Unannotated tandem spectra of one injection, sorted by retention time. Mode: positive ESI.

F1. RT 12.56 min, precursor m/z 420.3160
109.104 = 7
149.956 = 7
164.916 = 7
178.978 = 8
179.072 = 7
189.050 = 7
198.137 = 8
207.061 = 7
211.033 = 9
221.027 = 7
291.215 = 11
310.318 = 8
333.178 = 7
334.805 = 9
361.202 = 7
374.311 = 11
379.308 = 100
402.289 = 9

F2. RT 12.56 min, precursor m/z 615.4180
177.121 = 71
178.122 = 65
191.132 = 67
224.120 = 76
265.177 = 83
295.971 = 61
307.095 = 54
333.871 = 46
340.218 = 59
354.915 = 57
374.143 = 46
441.304 = 52
531.398 = 56
555.242 = 52
564.292 = 57
574.359 = 63
587.048 = 100
598.296 = 48

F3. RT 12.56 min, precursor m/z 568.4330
99.108 = 17
100.112 = 22
133.086 = 19
138.092 = 63
156.118 = 21
218.087 = 17
238.180 = 100
238.203 = 34
256.192 = 16
256.201 = 22
305.208 = 20
309.691 = 21
320.196 = 19
371.227 = 17
533.384 = 17
540.383 = 18
550.455 = 53
551.466 = 17

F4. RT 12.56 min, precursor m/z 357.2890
85.102 = 51
88.026 = 84
94.080 = 73
95.083 = 90
98.111 = 51
111.115 = 43
128.993 = 74
165.047 = 61
175.150 = 57
187.156 = 53
202.162 = 67
203.096 = 69
203.141 = 63
217.167 = 59
260.219 = 59
273.146 = 100
316.185 = 47
327.255 = 43

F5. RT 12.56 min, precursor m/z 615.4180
172.152 = 70
245.984 = 46
309.004 = 56
369.115 = 47
374.684 = 84
415.243 = 56
427.322 = 100
430.143 = 68
478.304 = 67
485.510 = 49
513.397 = 48
517.395 = 85
518.321 = 75
533.258 = 54
577.384 = 60
583.385 = 81
587.702 = 74
607.913 = 67

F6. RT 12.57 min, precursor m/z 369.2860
81.071 = 74
95.092 = 74
109.098 = 54
112.994 = 37
123.115 = 54
137.140 = 59
161.104 = 100
167.067 = 56
174.054 = 37
177.133 = 50
185.137 = 46
210.092 = 46
246.184 = 66
263.117 = 40
284.167 = 41
287.109 = 44
288.223 = 54
307.073 = 45

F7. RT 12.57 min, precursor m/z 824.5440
169.051 = 1
219.152 = 3
293.185 = 1
303.116 = 1
321.113 = 3
393.134 = 1
441.950 = 1
503.267 = 3
518.334 = 1
561.228 = 3
625.614 = 1
626.907 = 2
706.245 = 1
759.145 = 1
766.470 = 1
767.486 = 1
806.521 = 1
824.549 = 100

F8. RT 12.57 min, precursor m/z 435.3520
69.071 = 6
100.114 = 7
153.085 = 6
155.152 = 8
235.062 = 7
274.153 = 7
291.304 = 5
333.261 = 21
338.322 = 11
353.299 = 100
353.317 = 15
354.234 = 6
354.307 = 50
383.356 = 6
395.298 = 6
395.323 = 12
408.351 = 7
417.373 = 7

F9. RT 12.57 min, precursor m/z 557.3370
101.058 = 31
123.122 = 38
133.086 = 56
182.162 = 58
237.094 = 27
250.113 = 32
274.154 = 36
320.816 = 34
373.247 = 100
375.235 = 29
429.299 = 36
494.116 = 46
498.398 = 27
504.432 = 27
507.144 = 63
516.419 = 28
517.253 = 28
540.186 = 29

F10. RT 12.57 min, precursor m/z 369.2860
83.091 = 69
95.088 = 53
97.106 = 44
109.105 = 67
111.122 = 62
117.067 = 41
123.117 = 100
125.134 = 43
126.061 = 47
137.127 = 47
173.031 = 31
175.035 = 44
203.152 = 35
206.055 = 31
210.091 = 35
319.349 = 74
327.137 = 36
352.277 = 36

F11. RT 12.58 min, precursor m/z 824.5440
323.265 = 2
378.225 = 2
408.266 = 3
495.369 = 1
503.342 = 1
556.331 = 2
601.891 = 4
604.430 = 5
623.134 = 1
647.543 = 1
722.490 = 2
727.225 = 2
764.499 = 2
778.404 = 1
783.508 = 1
784.403 = 1
802.358 = 2
824.549 = 100

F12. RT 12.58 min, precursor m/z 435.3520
81.069 = 8
93.074 = 20
121.107 = 16
123.086 = 9
149.131 = 7
168.071 = 14
189.050 = 7
235.144 = 9
269.222 = 14
280.131 = 14
311.294 = 7
353.297 = 100
353.316 = 13
354.315 = 7
389.199 = 7
394.318 = 35
395.299 = 18
415.165 = 11

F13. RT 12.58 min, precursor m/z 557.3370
89.058 = 27
117.095 = 35
168.101 = 32
188.076 = 31
201.010 = 29
246.166 = 36
293.026 = 29
296.786 = 27
314.992 = 100
347.299 = 72
388.932 = 31
417.100 = 27
449.358 = 27
479.116 = 36
499.369 = 49
513.406 = 28
517.018 = 60
517.308 = 56

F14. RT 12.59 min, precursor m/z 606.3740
73.028 = 16
115.077 = 16
204.112 = 39
210.181 = 17
227.204 = 18
276.958 = 18
314.864 = 18
414.242 = 19
433.200 = 15
456.224 = 33
461.424 = 26
545.388 = 21
556.708 = 48
562.383 = 18
565.313 = 15
566.081 = 23
588.345 = 18
606.378 = 100

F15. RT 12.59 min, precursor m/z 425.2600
99.033 = 29
145.097 = 25
167.086 = 26
189.075 = 34
190.051 = 99
217.077 = 46
245.133 = 28
258.099 = 26
343.234 = 50
344.350 = 70
365.200 = 75
370.314 = 30
384.209 = 32
384.247 = 32
385.319 = 45
385.334 = 100
408.328 = 31
409.277 = 26

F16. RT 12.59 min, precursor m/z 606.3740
197.186 = 25
275.033 = 20
283.262 = 21
292.235 = 22
305.137 = 32
318.153 = 33
381.251 = 25
420.230 = 22
436.150 = 21
438.210 = 23
481.301 = 42
488.394 = 67
516.746 = 21
527.240 = 27
533.457 = 22
582.982 = 21
588.439 = 100
606.367 = 68

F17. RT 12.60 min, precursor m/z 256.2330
69.070 = 10
72.086 = 5
81.067 = 7
83.090 = 13
85.102 = 11
88.076 = 86
97.102 = 8
102.091 = 100
109.105 = 6
116.105 = 24
116.118 = 7
130.122 = 12
154.090 = 6
160.063 = 14
172.180 = 20
186.193 = 5
216.160 = 7
238.267 = 6

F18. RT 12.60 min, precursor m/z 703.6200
235.242 = 29
237.120 = 83
261.065 = 100
268.025 = 33
367.311 = 65
505.308 = 37
516.231 = 74
563.506 = 71
575.812 = 31
607.378 = 39
618.042 = 38
645.091 = 36
659.355 = 34
663.412 = 31
664.295 = 36
679.795 = 87
682.927 = 40
686.574 = 37

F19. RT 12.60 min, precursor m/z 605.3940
165.082 = 28
183.118 = 34
203.028 = 35
271.261 = 52
291.121 = 35
330.240 = 30
339.357 = 30
346.251 = 54
366.229 = 34
390.268 = 34
415.404 = 83
433.361 = 38
438.210 = 37
438.252 = 100
473.443 = 45
570.127 = 35
587.049 = 34
592.028 = 82

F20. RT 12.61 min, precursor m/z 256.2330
71.087 = 14
74.062 = 6
85.064 = 9
88.076 = 100
102.088 = 22
102.095 = 39
112.113 = 6
116.106 = 25
116.113 = 9
130.121 = 13
131.089 = 11
131.129 = 11
135.123 = 8
144.135 = 9
158.156 = 16
172.171 = 14
186.185 = 11
201.208 = 6

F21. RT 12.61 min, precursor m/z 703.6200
134.094 = 11
231.055 = 6
287.242 = 13
300.148 = 5
329.188 = 5
410.915 = 5
475.264 = 6
480.360 = 5
480.764 = 9
499.870 = 5
504.325 = 5
523.346 = 5
563.515 = 7
579.045 = 6
592.372 = 4
635.374 = 7
680.922 = 5
703.630 = 100

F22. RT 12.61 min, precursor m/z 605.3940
57.073 = 89
155.040 = 66
201.129 = 100
219.021 = 68
221.057 = 79
247.159 = 74
259.164 = 66
276.939 = 100
322.709 = 97
339.897 = 76
371.248 = 79
446.363 = 68
491.007 = 92
494.327 = 100
562.450 = 68
574.032 = 71
587.477 = 74
589.409 = 79

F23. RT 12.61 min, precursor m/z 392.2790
95.094 = 33
107.091 = 79
117.075 = 47
125.087 = 38
133.103 = 49
149.129 = 36
158.109 = 54
169.095 = 41
177.176 = 32
196.177 = 30
217.201 = 100
259.288 = 35
260.152 = 41
335.224 = 44
338.345 = 48
341.322 = 43
342.333 = 31
351.244 = 69

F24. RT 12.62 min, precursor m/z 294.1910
95.084 = 15
133.061 = 14
139.959 = 22
149.031 = 12
194.093 = 16
195.108 = 26
199.027 = 23
207.088 = 14
209.119 = 100
209.129 = 59
210.125 = 28
217.043 = 13
224.131 = 13
237.058 = 26
238.122 = 13
249.211 = 20
251.171 = 17
280.201 = 19

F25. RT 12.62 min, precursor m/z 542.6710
116.109 = 11
191.099 = 11
198.864 = 15
231.093 = 12
239.162 = 23
240.869 = 18
248.093 = 13
249.017 = 35
257.224 = 18
437.816 = 13
448.387 = 26
483.385 = 15
496.319 = 14
501.294 = 13
502.185 = 27
503.236 = 12
515.302 = 15
542.666 = 100

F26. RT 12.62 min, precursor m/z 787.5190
129.095 = 5
184.078 = 4
205.085 = 3
237.170 = 4
271.253 = 2
298.154 = 2
389.282 = 2
391.060 = 2
479.436 = 3
486.130 = 3
565.920 = 3
640.431 = 2
645.380 = 2
652.227 = 2
681.327 = 2
737.022 = 3
746.921 = 2
787.530 = 100

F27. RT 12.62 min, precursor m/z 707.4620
100.114 = 53
174.098 = 51
207.058 = 49
252.810 = 78
420.792 = 49
438.238 = 47
461.207 = 49
503.347 = 60
589.446 = 60
590.358 = 100
597.352 = 49
617.109 = 82
635.326 = 49
637.766 = 56
645.101 = 51
662.431 = 49
665.902 = 67
681.067 = 62

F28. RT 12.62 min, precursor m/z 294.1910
91.056 = 10
95.085 = 12
123.973 = 10
127.074 = 10
179.105 = 11
189.065 = 14
194.089 = 10
195.103 = 49
208.118 = 20
209.120 = 100
213.959 = 11
218.050 = 13
221.205 = 21
222.136 = 19
236.137 = 12
252.965 = 19
266.068 = 13
280.027 = 28

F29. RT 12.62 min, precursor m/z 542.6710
217.045 = 50
245.048 = 50
245.089 = 41
253.249 = 46
270.289 = 43
271.157 = 83
303.215 = 100
328.251 = 43
349.177 = 43
387.201 = 50
400.279 = 54
417.060 = 74
442.803 = 46
455.718 = 52
463.209 = 57
475.401 = 43
476.268 = 41
503.379 = 43

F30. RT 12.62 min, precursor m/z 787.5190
117.098 = 2
175.142 = 3
237.016 = 4
307.224 = 2
363.252 = 7
496.383 = 3
547.338 = 4
567.410 = 2
585.455 = 13
607.257 = 2
626.372 = 2
639.433 = 4
640.417 = 2
695.393 = 3
715.447 = 3
728.583 = 4
760.085 = 2
787.521 = 100

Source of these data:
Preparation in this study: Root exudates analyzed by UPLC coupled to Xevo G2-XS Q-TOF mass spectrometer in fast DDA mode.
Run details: run type: pooled QC
Title: CoverCrop RootExudates LCMS/MS DDA
